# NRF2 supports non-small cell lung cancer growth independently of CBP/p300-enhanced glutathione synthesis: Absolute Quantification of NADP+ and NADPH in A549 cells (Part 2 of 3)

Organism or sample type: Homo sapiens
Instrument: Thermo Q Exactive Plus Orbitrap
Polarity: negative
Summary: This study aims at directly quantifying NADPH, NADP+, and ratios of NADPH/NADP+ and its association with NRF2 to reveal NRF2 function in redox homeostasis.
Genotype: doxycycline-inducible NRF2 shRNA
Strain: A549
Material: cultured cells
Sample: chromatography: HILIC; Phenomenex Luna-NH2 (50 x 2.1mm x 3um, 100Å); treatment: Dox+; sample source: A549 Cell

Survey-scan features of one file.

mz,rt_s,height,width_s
209.934,82,1.1e6,6
154.899,82,5.5e5,14
212.928,82,4.3e5,6
262.784,82,2.0e5,6
278.758,82,1.9e5,8
260.787,82,1.5e5,5
174.953,82,1.2e5,2
316.981,82,1.0e5,7
219.846,82,7.8e4,5
264.781,82,1.3e5,7
92.933,82,9.2e4,2
286.912,82,1.2e6,3
288.909,82,6.3e5,3
234.921,82,3.6e5,4
233.924,82,3.6e5,3
126.904,82,2.9e5,6
287.912,82,1.7e5,2
92.932,82,1.6e5,3
214.914,82,1.0e5,3
268.902,82,8.8e4,4
208.924,82,7.1e4,3
208.945,82,6.6e4,6
168.914,83,1.7e6,17
174.964,83,6.4e5,3
292.892,83,2.9e5,2
176.961,83,2.6e5,3
364.890,83,1.6e5,2
255.822,83,1.1e5,3
366.886,83,8.6e4,2
289.909,83,8.1e4,3
175.965,83,7.8e4,2
256.959,83,7.0e4,7
310.903,83,6.9e4,2
221.843,83,6.6e4,4
178.943,83,1.5e6,10
254.939,83,8.3e5,2
197.958,83,5.8e5,3
251.945,83,5.1e5,2
180.940,83,4.7e5,9
75.009,83,4.1e5,5
253.942,83,3.8e5,3
199.954,83,2.7e5,3
234.931,83,2.1e5,5
172.908,83,1.9e5,7
299.025,83,1.8e5,4
180.944,83,1.8e5,2
200.951,83,1.5e5,5
173.968,83,1.4e5,3
177.041,83,1.3e5,9
230.867,83,8.2e4,4
109.901,83,7.6e4,5
238.899,83,7.0e4,3
126.997,83,7.0e4,3
256.935,83,6.5e4,4
259.921,83,1.6e6,2
276.932,83,1.6e6,2
329.923,83,1.4e6,1
247.041,83,1.2e6,2
312.909,83,1.1e6,15
260.918,83,1.0e6,1
249.038,83,4.5e5,2
239.004,83,4.2e5,2
275.935,83,3.9e5,2
261.057,83,3.0e5,2
311.912,83,2.7e5,2
250.112,83,2.7e5,6
277.931,83,2.7e5,2
226.873,83,2.5e5,5
380.906,83,2.2e5,1
228.870,83,2.2e5,5
434.893,83,2.1e5,1
141.011,83,2.1e5,2
278.929,83,2.1e5,2
334.912,83,1.5e5,1
163.025,83,1.5e5,2
210.974,83,1.3e5,2
269.014,83,1.2e5,3
238.008,83,1.1e5,2
236.902,83,1.1e5,4
101.025,83,9.8e4,3
379.909,83,9.6e4,2
342.734,83,9.4e4,5
105.020,83,9.2e4,2
315.905,83,9.0e4,2
263.054,83,9.0e4,2
181.051,83,8.5e4,3
356.916,83,8.4e4,1
255.939,83,8.3e4,2
236.105,83,8.2e4,2
334.992,83,7.3e4,1
134.895,84,1.9e6,3
197.808,84,5.6e5,3
136.892,84,5.3e5,3
160.842,84,5.1e5,7
195.811,84,4.1e5,4
148.008,84,3.7e5,3
172.096,84,3.5e5,41
132.868,84,2.2e5,5
155.911,84,2.1e5,1
157.908,84,1.9e5,1
135.895,84,1.8e5,3
169.834,84,1.7e5,2
167.837,84,1.4e5,4
293.176,84,1.2e5,2
178.051,84,1.2e5,6
132.901,84,1.1e5,2
132.921,84,1.0e5,4
171.832,84,8.4e4,4
249.977,84,8.0e4,23
262.943,84,7.8e4,4
152.937,84,7.5e4,7
136.863,84,7.1e4,5
82.954,84,1.1e6,2
135.971,84,1.1e6,5
162.839,84,4.8e5,6
84.951,84,4.1e5,2
199.805,84,2.9e5,4
132.947,84,2.6e5,5
164.836,84,1.5e5,6
198.104,84,1.5e5,47
196.952,84,8.4e4,4
137.892,84,7.6e4,3
308.876,84,7.2e4,3
154.037,84,7.1e4,6
145.077,84,6.8e4,7
172.081,84,3.5e5,5
187.107,84,1.4e5,19
66.018,84,9.5e4,23
172.101,84,7.6e4,9
286.912,84,6.3e5,2
288.909,84,2.7e5,2
260.946,84,2.7e5,4
250.917,84,1.6e5,4
142.975,85,1.7e6,5
283.264,85,7.8e5,53
274.962,85,4.5e5,4
132.982,85,4.4e5,3
150.948,85,2.9e5,4
174.095,85,2.7e5,54
198.976,85,1.8e5,4
157.065,85,1.3e5,9
287.912,85,1.2e5,2
292.892,85,1.1e5,2
152.946,85,1.1e5,4
268.901,85,9.6e4,2
74.962,85,8.9e4,4
350.948,85,8.5e4,4
342.949,85,8.4e4,3
266.963,85,8.1e4,4
332.921,85,7.2e4,2
99.007,85,4.6e5,2
172.081,85,3.7e5,14
291.008,85,3.1e5,4
224.979,85,1.7e5,6
356.965,85,1.4e5,4
290.936,85,1.0e5,4
285.994,85,9.0e4,7
98.949,85,7.8e4,11
372.939,85,6.5e4,4
209.005,85,1.1e6,4
158.989,85,7.7e5,3
172.081,85,3.4e5,19
320.997,85,2.4e5,4
300.965,85,2.4e5,9
226.135,85,2.0e5,9
306.982,85,1.5e5,4
268.182,85,1.3e5,45
280.978,85,1.3e5,4
352.978,85,7.1e4,4
96.970,85,7.0e4,3
186.104,86,1.1e6,54
173.086,86,5.6e5,54
124.002,86,2.6e5,5
256.237,86,1.4e5,42
131.062,86,9.8e4,42
238.994,86,7.9e5,11
172.095,86,2.8e5,8
144.974,86,1.4e5,6
105.046,86,1.2e5,7
224.024,86,2.0e5,10
382.968,86,1.1e5,7
68.996,86,1.1e5,5
227.202,86,7.4e4,53
255.233,87,7.9e5,45
305.023,87,4.4e5,9
221.060,87,1.4e5,8
238.911,87,1.4e5,3
173.108,87,1.2e5,6
284.268,87,1.6e5,37
222.937,87,8.1e4,3
254.968,88,9.1e4,9
248.997,88,8.9e4,8
333.060,88,5.6e5,4
169.977,88,1.3e5,13
360.933,88,1.2e5,7
357.104,88,9.5e4,6
175.043,89,8.3e5,6
220.945,89,4.3e5,8
204.971,89,2.1e5,8
278.929,89,1.7e5,8
286.974,89,1.1e5,8
426.961,89,9.7e4,7
108.007,89,8.7e4,8
502.948,89,6.6e4,7
262.955,89,5.9e5,9
246.981,89,5.5e5,10
166.994,89,4.1e5,9
220.887,89,1.9e5,8
248.940,89,1.2e5,7
142.996,89,1.2e5,6
410.988,89,8.7e4,6
442.936,89,6.6e4,6
99.007,89,1.5e6,4
132.031,89,1.3e6,2
82.954,89,9.5e5,3
196.984,89,5.0e5,9
287.052,89,2.4e5,11
278.987,89,2.3e5,9
421.002,89,1.2e5,12
150.983,89,1.1e5,11
82.030,89,1.0e5,17
273.127,89,9.9e4,4
360.990,89,9.3e4,7
436.976,89,9.0e4,9
137.997,89,7.2e4,8
302.891,89,6.9e4,7
263.013,90,3.8e5,14
345.016,90,1.3e5,7
354.973,90,1.3e5,8
84.991,90,8.4e4,6
387.027,90,7.5e4,8
384.951,90,7.3e4,6
232.966,90,8.9e4,7
198.954,90,7.2e4,10
84.951,90,3.8e5,3
344.958,90,2.4e5,7
328.985,90,2.1e5,8
338.999,90,1.9e5,15
236.919,90,1.7e5,8
204.913,90,1.4e5,6
302.948,90,1.3e5,7
60.993,90,1.3e5,11
96.977,90,1.0e5,9
158.971,90,9.2e4,6
318.922,90,8.4e4,7
132.982,91,1.0e6,11
265.996,91,1.6e5,8
141.983,91,1.6e5,11
61.021,91,7.5e4,2
135.971,92,1.0e6,6
256.996,92,3.2e5,15
99.007,92,1.4e6,7
193.036,92,3.8e5,8
151.026,92,1.5e6,7
183.993,92,1.1e6,13
347.103,92,4.6e5,15
76.970,92,3.2e5,10
272.970,92,1.4e5,15
102.056,93,1.5e6,2
88.041,93,1.4e6,2
146.038,93,1.9e5,6
108.021,93,6.9e4,7
169.986,94,1.0e5,5
258.921,94,6.8e4,11
88.041,94,1.5e6,2
154.012,94,7.8e5,10
236.015,94,4.7e5,13
115.004,94,2.1e5,13
114.020,94,1.2e5,13
133.028,94,6.9e4,7
175.043,94,1.1e6,6
135.971,94,1.1e6,2
251.989,94,2.6e5,13
122.023,94,1.2e5,15
305.997,94,9.0e4,8
250.031,95,1.2e6,12
229.998,95,1.1e6,13
214.034,95,6.4e5,14
266.005,95,5.5e5,11
76.970,95,3.4e5,5
147.043,95,2.5e5,12
199.171,95,1.0e5,26
323.047,95,8.3e4,8
61.021,95,7.8e4,2
281.979,95,7.7e4,8
327.976,95,7.1e4,9
184.002,95,5.9e5,10
84.951,95,5.1e5,5
230.007,95,1.5e5,10
375.018,95,9.8e4,5
353.038,95,9.4e4,6
202.004,95,7.9e4,9
315.081,95,5.1e5,11
301.065,95,2.0e5,8
337.063,95,2.0e5,11
331.055,95,8.3e4,4
331.046,96,1.5e5,9
251.034,96,1.0e5,13
290.024,96,8.9e4,7
245.017,96,2.9e5,13
312.002,96,2.6e5,14
169.031,96,2.3e5,12
353.028,96,1.2e5,6
61.021,96,8.3e4,3
327.021,96,8.2e4,13
332.034,96,1.8e5,14
359.045,96,1.1e5,6
348.008,96,9.1e4,12
231.002,96,8.0e4,11
408.021,97,2.4e5,13
341.991,97,1.6e5,12
744.106,97,1.3e5,11
318.018,97,8.8e4,10
248.007,97,8.5e4,12
148.053,97,7.9e4,12
241.146,97,7.7e4,38
348.107,97,6.8e4,15
662.103,97,1.1e6,13
135.971,97,1.0e6,8
326.017,97,7.5e5,13
320.011,97,1.4e5,11
490.024,97,8.3e4,13
129.020,97,6.8e4,13
540.055,97,2.8e5,11
71.014,97,1.0e5,14
160.062,97,8.3e4,12
216.986,97,7.8e4,5
176.844,97,7.0e4,12
215.983,97,6.6e4,13
99.007,98,9.1e5,3
146.051,98,3.5e5,13
146.054,98,2.0e5,12
402.003,98,1.1e5,13
423.995,98,1.0e5,13
132.026,99,1.1e5,12
394.005,99,9.8e4,15
132.027,99,2.1e5,8
157.124,99,1.7e5,104
175.043,100,1.2e6,6
164.003,100,6.6e4,18
99.007,100,7.5e5,4
126.905,100,8.0e4,39
137.967,100,6.7e4,39
141.012,101,3.5e5,4
88.041,101,1.2e6,6
76.970,101,3.5e5,4
194.906,101,2.4e5,38
301.167,102,9.2e4,40
142.975,103,5.4e5,21
505.997,103,6.7e4,5
175.043,103,1.2e6,3
228.151,103,8.8e4,26
80.965,103,8.7e4,18
179.056,104,1.1e5,14
73.030,104,5.4e5,25
99.007,104,5.0e5,3
141.028,104,9.4e4,8
76.970,104,3.1e5,4
61.021,104,8.3e4,9
84.951,105,1.0e6,10
141.011,105,4.9e5,3
141.023,105,4.5e5,24
141.022,105,3.8e5,10
135.971,105,8.4e5,2
175.043,106,1.3e6,2
136.937,106,3.4e5,78
124.002,106,2.6e5,25
112.986,107,4.0e5,35
167.021,107,1.9e5,8
129.006,107,7.3e4,29
94.981,107,1.0e6,24
172.081,107,3.2e5,9
281.249,107,6.6e4,11
291.008,108,1.2e5,19
91.030,108,7.8e4,15
175.043,108,1.1e6,4
132.982,108,8.8e5,7
172.081,109,3.3e5,14
76.970,109,3.1e5,3
155.002,109,2.2e5,13
235.182,110,1.9e5,89
129.056,110,8.9e4,41
132.982,110,1.2e6,2
84.951,110,8.8e5,2
116.929,110,1.4e5,38
141.012,110,5.9e5,12
73.030,110,4.9e5,8
68.014,111,8.6e4,47
172.101,111,7.3e4,17
381.010,111,1.4e6,19
84.951,111,1.1e6,3
314.980,111,8.6e5,39
141.012,111,5.1e5,6
463.013,111,3.9e5,18
366.994,111,3.5e5,18
396.983,111,3.5e5,16
302.999,111,1.8e5,27
478.987,111,1.7e5,15
204.991,111,1.5e5,29
545.017,111,1.1e5,8
